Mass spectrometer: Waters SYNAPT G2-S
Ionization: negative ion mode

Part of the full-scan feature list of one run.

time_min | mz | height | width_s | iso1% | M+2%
8.32 | 500.285 | 3.0e2 | 10 | - | -
8.32 | 239.067 | 2.8e2 | 5 | - | -
8.34 | 648.293 | 6.1e2 | 3 | - | -
8.34 | 391.176 | 5.8e2 | 8 | 40 | -
8.34 | 554.297 | 3.9e2 | 5 | - | -
8.34 | 112.985 | 3.7e2 | 4 | - | -
8.35 | 703.284 | 5.1e2 | 21 | - | -
8.35 | 529.065 | 3.6e2 | 23 | - | -
8.35 | 364.185 | 3.2e2 | 21 | - | -
8.37 | 367.210 | 7.0e2 | 11 | - | -
8.37 | 249.114 | 3.8e2 | 7 | - | -
8.37 | 955.450 | 3.5e2 | 28 | - | -
8.39 | 498.290 | 2.7e3 | 15 | 27 | 11
8.39 | 293.178 | 2.8e2 | 13 | - | -
8.39 | 317.106 | 2.8e2 | 13 | - | -
8.40 | 499.292 | 7.3e2 | 9 | 41 | -
8.40 | 412.140 | 6.0e2 | 11 | - | -
8.40 | 444.079 | 3.7e2 | 12 | - | -
8.40 | 304.158 | 3.2e2 | 16 | - | -
8.42 | 445.081 | 2.7e2 | 12 | - | -
8.47 | 317.212 | 1.1e3 | 7 | - | -
8.48 | 499.725 | 2.2e2 | 12 | - | -
8.50 | 293.212 | 2.7e3 | 4 | 21 | -
8.50 | 791.379 | 7.6e2 | 16 | - | -
8.50 | 361.200 | 2.8e2 | 9 | - | -
8.50 | 939.422 | 2.3e2 | 25 | - | -
8.52 | 365.195 | 6.3e2 | 14 | - | -
8.52 | 367.213 | 5.8e2 | 17 | - | -
8.54 | 699.381 | 2.0e3 | 3 | - | -
8.54 | 363.181 | 1.5e3 | 12 | - | -
8.54 | 595.287 | 5.1e2 | 16 | - | -
8.54 | 343.227 | 4.5e2 | 7 | - | -
8.55 | 297.243 | 2.5e3 | 3 | 19 | -
8.55 | 794.405 | 1.1e3 | 26 | - | -
8.55 | 640.349 | 2.5e2 | 4 | - | -
8.57 | 371.243 | 5.2e2 | 8 | - | -
8.57 | 263.129 | 3.4e2 | 9 | - | -
8.59 | 373.165 | 1.3e3 | 8 | 34 | -
8.59 | 255.233 | 6.5e2 | 4 | - | -
8.61 | 792.391 | 5.8e2 | 28 | - | -
8.61 | 112.985 | 5.8e2 | 4 | - | -
8.61 | 279.123 | 2.4e2 | 15 | - | -
8.61 | 596.297 | 2.2e2 | 10 | - | -
8.63 | 216.854 | 2.6e2 | 22 | - | -
8.65 | 793.401 | 2.5e3 | 71 | - | -
8.65 | 342.138 | 8.7e2 | 16 | 24 | -
8.65 | 795.410 | 3.6e2 | 24 | - | -
8.69 | 494.042 | 4.2e2 | 7 | - | -
8.70 | 478.294 | 2.7e3 | 3 | - | -
8.70 | 343.228 | 8.4e2 | 6 | - | -
8.70 | 269.213 | 3.4e2 | 10 | - | -
8.72 | 506.325 | 4.2e3 | 4 | - | -
8.72 | 634.335 | 8.3e2 | 3 | - | -
8.72 | 415.247 | 5.7e2 | 4 | - | -
8.72 | 541.023 | 3.9e2 | 12 | - | -
8.74 | 493.038 | 1.3e3 | 20 | - | -
8.74 | 450.358 | 6.4e2 | 3 | - | -
8.75 | 547.022 | 4.0e2 | 3 | - | -
8.77 | 295.228 | 3.5e3 | 8 | 18 | -
8.77 | 251.129 | 1.1e3 | 13 | 15 | -
8.77 | 349.003 | 3.5e2 | 12 | - | -
8.77 | 953.448 | 3.1e2 | 8 | - | -
8.77 | 363.218 | 3.0e2 | 8 | - | -
8.77 | 224.019 | 3.0e2 | 12 | - | -
8.79 | 495.035 | 2.6e2 | 17 | - | -
8.82 | 595.293 | 4.1e2 | 20 | - | -
8.82 | 500.231 | 2.6e2 | 13 | - | -
8.83 | 299.095 | 1.2e3 | 3 | - | -
8.83 | 791.386 | 9.8e2 | 61 | - | -
8.83 | 373.203 | 6.0e2 | 9 | - | -
8.83 | 300.261 | 4.9e2 | 5 | - | -
8.85 | 815.384 | 4.6e2 | 21 | - | -
8.89 | 552.368 | 1.4e3 | 4 | - | -
8.89 | 492.348 | 3.2e2 | 5 | - | -
8.90 | 200.986 | 2.7e2 | 48 | - | -
8.90 | 447.134 | 2.7e2 | 21 | - | -
8.92 | 500.224 | 3.6e2 | 8 | 52 | -
8.92 | 367.245 | 3.1e2 | 8 | - | -
8.92 | 956.466 | 2.5e2 | 10 | - | -
8.94 | 333.007 | 2.3e2 | 12 | - | -
9.00 | 433.237 | 5.0e2 | 5 | - | -
9.02 | 610.373 | 8.5e2 | 6 | - | -
9.02 | 571.289 | 5.6e2 | 12 | - | -
9.02 | 955.455 | 4.9e2 | 20 | 65 | -
9.02 | 387.216 | 2.8e2 | 6 | - | -
9.02 | 265.147 | 2.4e2 | 15 | - | -
9.02 | 171.958 | 2.2e2 | 9 | - | -
9.03 | 298.246 | 5.4e2 | 3 | - | -
9.03 | 509.033 | 4.0e2 | 27 | 49 | -
9.05 | 345.170 | 9.9e2 | 9 | 23 | -
9.05 | 772.536 | 3.4e2 | 11 | - | -
9.05 | 194.905 | 2.9e2 | 19 | - | -
9.10 | 505.306 | 3.0e2 | 4 | - | -
9.10 | 826.558 | 2.9e2 | 30 | - | -
9.12 | 351.127 | 1.7e3 | 3 | - | -
9.12 | 297.243 | 1.6e3 | 5 | - | -
9.14 | 772.527 | 3.9e2 | 13 | - | -
9.14 | 313.111 | 3.0e2 | 7 | - | -
9.15 | 717.364 | 5.8e2 | 7 | 41 | -
9.15 | 595.290 | 3.2e2 | 24 | - | -
9.18 | 453.200 | 6.9e2 | 10 | 36 | -
9.18 | 118.924 | 4.1e2 | 8 | - | -
9.23 | 415.249 | 3.5e3 | 3 | 32 | -
9.23 | 251.129 | 3.7e2 | 12 | - | -
9.27 | 359.185 | 6.3e2 | 6 | - | -
9.29 | 339.127 | 7.6e2 | 4 | - | -
9.29 | 794.414 | 2.6e2 | 13 | - | -
9.30 | 413.235 | 3.3e2 | 5 | - | -
9.34 | 117.928 | 5.3e2 | 10 | - | -
9.37 | 745.391 | 1.0e3 | 10 | 43 | -
9.37 | 429.160 | 3.7e2 | 8 | - | -
9.37 | 377.273 | 2.7e2 | 24 | - | -
9.37 | 228.977 | 2.4e2 | 5 | - | -
9.38 | 746.392 | 4.9e2 | 8 | - | -
9.38 | 427.177 | 4.4e2 | 8 | - | -
9.38 | 383.187 | 3.5e2 | 12 | - | -
9.38 | 437.323 | 2.5e2 | 3 | - | -
9.40 | 271.227 | 2.7e3 | 3 | - | -
9.40 | 813.457 | 3.3e2 | 6 | - | -
9.42 | 429.264 | 1.6e3 | 7 | 43 | -
9.42 | 299.259 | 4.9e2 | 8 | - | -
9.43 | 467.216 | 8.7e2 | 14 | 32 | -
9.43 | 866.506 | 3.3e2 | 21 | - | -
9.43 | 563.007 | 2.6e2 | 16 | - | -
9.45 | 415.247 | 5.3e2 | 5 | - | -
9.45 | 265.146 | 4.2e2 | 14 | - | -
9.47 | 253.217 | 1.6e3 | 3 | - | -
9.47 | 745.399 | 7.3e2 | 7 | - | -
9.47 | 429.190 | 5.7e2 | 11 | - | -
9.47 | 449.324 | 2.6e2 | 4 | - | -
9.49 | 114.934 | 3.1e2 | 12 | - | -
9.49 | 865.487 | 2.3e2 | 17 | - | -
9.50 | 325.184 | 2.6e2 | 28 | - | -
9.52 | 135.970 | 2.4e2 | 7 | - | -
9.55 | 865.501 | 5.8e2 | 16 | - | -
9.55 | 330.174 | 3.6e2 | 15 | - | -
9.55 | 822.570 | 2.7e2 | 6 | - | -
9.57 | 363.181 | 4.4e2 | 9 | - | -
9.57 | 717.358 | 3.8e2 | 6 | 33 | -
9.57 | 409.235 | 2.9e2 | 13 | - | -
9.57 | 551.246 | 2.6e2 | 16 | - | -
9.57 | 191.019 | 2.3e2 | 13 | - | -
9.58 | 377.163 | 3.2e3 | 6 | - | -
9.58 | 347.186 | 7.4e2 | 5 | - | -
9.58 | 377.196 | 5.5e2 | 4 | - | -
9.58 | 251.127 | 3.7e2 | 6 | - | -
9.58 | 194.906 | 3.6e2 | 26 | - | -
9.58 | 563.003 | 3.0e2 | 14 | - | -
9.58 | 130.041 | 2.9e2 | 17 | - | -
9.58 | 433.237 | 2.6e2 | 11 | - | -
9.58 | 135.895 | 2.5e2 | 13 | - | -
9.58 | 822.555 | 2.3e2 | 12 | - | -
9.60 | 187.097 | 2.6e2 | 21 | - | -
9.60 | 131.035 | 2.4e2 | 14 | - | -
9.60 | 153.021 | 2.3e2 | 6 | - | -
9.62 | 228.980 | 3.3e2 | 12 | - | -
9.62 | 144.922 | 2.7e2 | 20 | - | -
9.63 | 189.039 | 3.8e2 | 26 | - | -
9.63 | 457.232 | 3.0e2 | 5 | - | -
9.63 | 438.955 | 2.2e2 | 25 | - | -
9.65 | 269.045 | 3.4e2 | 15 | - | -
9.65 | 204.980 | 2.2e2 | 12 | - | -
9.67 | 791.388 | 2.5e2 | 24 | - | -
9.67 | 369.174 | 2.3e2 | 18 | - | -
9.69 | 368.977 | 4.8e2 | 14 | - | -
9.69 | 689.331 | 2.3e2 | 14 | - | -
9.69 | 551.047 | 2.2e2 | 24 | - | -
9.70 | 457.318 | 4.9e2 | 4 | - | -
9.70 | 347.183 | 3.6e2 | 9 | - | -
9.70 | 135.970 | 2.3e2 | 7 | - | -
9.73 | 439.184 | 5.3e2 | 17 | - | -
9.73 | 377.273 | 2.9e2 | 30 | - | -
9.73 | 337.038 | 2.3e2 | 22 | - | -
9.75 | 367.158 | 1.5e3 | 8 | 33 | -
9.75 | 349.002 | 4.0e2 | 12 | - | -
9.77 | 383.187 | 5.6e2 | 12 | - | -
9.77 | 562.990 | 3.4e2 | 21 | - | -
9.78 | 191.950 | 2.8e2 | 15 | - | -
9.78 | 866.498 | 2.5e2 | 21 | - | -
9.80 | 199.851 | 3.2e2 | 13 | - | -
9.83 | 371.128 | 5.7e2 | 32 | - | -
9.83 | 498.932 | 4.4e2 | 6 | - | -
9.83 | 261.044 | 3.4e2 | 16 | - | -
9.83 | 171.958 | 2.5e2 | 17 | - | -
9.85 | 507.273 | 3.5e2 | 32 | - | -
9.85 | 563.011 | 3.5e2 | 14 | - | -
9.85 | 431.191 | 3.4e2 | 5 | - | -
9.85 | 238.837 | 2.9e2 | 17 | - | -
9.85 | 265.105 | 2.4e2 | 14 | - | -
9.87 | 525.034 | 1.7e3 | 66 | - | -
9.87 | 265.108 | 6.5e2 | 6 | - | -
9.87 | 415.249 | 2.6e2 | 14 | - | -
9.87 | 366.238 | 2.2e2 | 12 | - | -
9.89 | 384.192 | 2.7e2 | 13 | - | -
9.91 | 547.021 | 5.9e2 | 8 | - | -
9.91 | 339.199 | 2.3e2 | 24 | - | -
9.91 | 218.998 | 2.2e2 | 19 | - | -
9.93 | 269.047 | 3.6e2 | 12 | - | -
9.95 | 353.163 | 1.8e3 | 4 | - | -
9.95 | 302.160 | 7.9e2 | 19 | - | -
